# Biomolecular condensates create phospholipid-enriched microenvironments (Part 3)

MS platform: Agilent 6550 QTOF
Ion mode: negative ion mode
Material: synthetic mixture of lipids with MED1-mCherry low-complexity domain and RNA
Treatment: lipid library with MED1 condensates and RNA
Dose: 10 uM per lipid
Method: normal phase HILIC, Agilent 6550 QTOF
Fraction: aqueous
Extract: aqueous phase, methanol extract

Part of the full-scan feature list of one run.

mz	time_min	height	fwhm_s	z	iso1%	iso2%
301.017	9.13	8.1e3	7	-	-	-
1105.067	9.13	7.6e3	4	-	-	-
1067.006	9.13	7.5e3	4	-	-	-
451.010	9.13	7.0e3	8	-	-	-
351.049	9.14	4.1e4	22	-	-	-
234.995	9.14	2.2e4	79	-	-	-
520.981	9.14	1.1e4	8	-	-	-
892.960	9.14	9.8e3	8	-	-	-
530.952	9.14	7.9e3	7	-	-	-
505.016	9.14	7.5e3	21	-	-	-
372.014	9.14	6.9e3	8	-	-	-
215.013	9.16	4.0e4	58	-	-	-
369.060	9.16	3.6e4	22	-	-	-
325.182	9.16	2.3e4	54	-	-	-
454.001	9.16	2.1e4	21	1	49	-
546.967	9.16	1.4e4	11	-	-	-
146.047	9.16	1.0e4	14	-	-	-
890.962	9.16	1.0e4	9	-	-	-
269.001	9.16	9.4e3	14	-	-	-
216.994	9.16	9.4e3	9	-	-	-
113.926	9.16	8.0e3	11	-	-	-
270.009	9.16	7.6e3	13	-	-	-
297.012	9.16	7.2e3	5	-	-	-
542.951	9.18	4.5e4	14	1	23	48
173.958	9.18	2.9e4	69	-	-	-
352.048	9.18	2.4e4	22	-	-	-
157.006	9.18	1.8e4	7	-	-	-
419.031	9.18	1.7e4	53	-	-	-
196.904	9.18	1.4e4	31	-	-	-
338.011	9.18	1.4e4	22	-	-	-
61.018	9.18	1.1e4	25	-	-	-
413.021	9.18	1.0e4	23	-	-	-
276.932	9.18	1.0e4	20	-	-	-
376.024	9.18	9.9e3	20	-	-	-
269.004	9.18	9.7e3	19	-	-	-
138.020	9.18	9.0e3	20	-	-	-
431.014	9.18	8.8e3	11	-	-	-
429.018	9.18	7.8e3	17	-	-	-
181.026	9.18	7.7e3	16	-	-	-
258.015	9.18	7.4e3	6	-	-	-
366.019	9.18	7.2e3	13	-	-	-
145.040	9.19	4.1e4	12	-	-	-
186.974	9.19	3.7e4	90	-	-	-
195.906	9.19	3.1e4	62	-	-	-
248.081	9.19	2.8e4	29	-	-	-
317.033	9.19	1.7e4	19	-	-	-
133.032	9.19	1.6e4	5	-	-	-
339.197	9.19	1.4e4	26	-	-	-
272.885	9.19	1.2e4	24	-	-	-
192.911	9.19	1.2e4	25	-	-	-
343.013	9.19	1.1e4	16	-	-	-
508.047	9.19	9.7e3	25	-	-	-
440.872	9.19	9.1e3	7	-	-	-
241.005	9.19	8.6e3	20	-	-	-
359.046	9.19	8.4e3	8	-	-	-
224.019	9.19	7.7e3	7	-	-	-
395.244	9.19	7.5e3	16	-	-	-
457.015	9.19	7.4e3	18	-	-	-
242.221	9.19	7.3e3	7	-	-	-
284.016	9.19	7.3e3	13	-	-	-
247.057	9.21	3.1e4	12	-	-	-
335.902	9.21	2.8e4	10	-	-	-
304.115	9.21	2.3e4	33	-	-	-
419.173	9.21	2.1e4	67	-	-	-
265.146	9.21	1.9e4	69	-	-	-
337.042	9.21	1.8e4	15	-	-	-
153.056	9.21	1.6e4	64	-	-	-
349.919	9.21	1.6e4	15	-	-	-
435.082	9.21	1.5e4	56	-	-	-
598.946	9.21	1.3e4	8	-	-	-
294.091	9.21	1.3e4	24	-	-	-
306.908	9.21	1.2e4	24	-	-	-
324.918	9.21	1.2e4	23	-	-	-
126.092	9.21	1.1e4	5	-	-	-
346.007	9.21	1.0e4	14	-	-	-
620.927	9.21	8.9e3	8	-	-	-
139.014	9.21	8.3e3	12	-	-	-
297.160	9.21	7.7e3	17	-	-	-
197.021	9.21	7.7e3	7	-	-	-
259.921	9.21	7.3e3	5	-	-	-
475.020	9.21	7.1e3	5	-	-	-
344.040	9.23	4.6e4	63	-	-	-
483.135	9.23	4.5e4	9	1	31	-
258.921	9.23	3.6e4	20	-	-	-
352.216	9.23	3.5e4	93	-	-	-
154.948	9.23	3.1e4	89	-	-	-
253.001	9.23	2.6e4	62	-	-	-
247.093	9.23	2.3e4	27	-	-	-
247.940	9.23	2.2e4	66	-	-	-
430.835	9.23	2.1e4	6	-	-	-
345.042	9.23	2.1e4	20	-	-	-
287.088	9.23	2.0e4	12	-	-	-
260.089	9.23	2.0e4	7	-	-	-
237.113	9.23	1.9e4	43	-	-	-
116.035	9.23	1.8e4	19	-	-	-
396.865	9.23	1.7e4	7	-	-	-
199.098	9.23	1.5e4	12	-	-	-
352.859	9.23	1.4e4	9	-	-	-
474.843	9.23	1.4e4	6	-	-	-
290.004	9.23	1.4e4	8	-	-	-
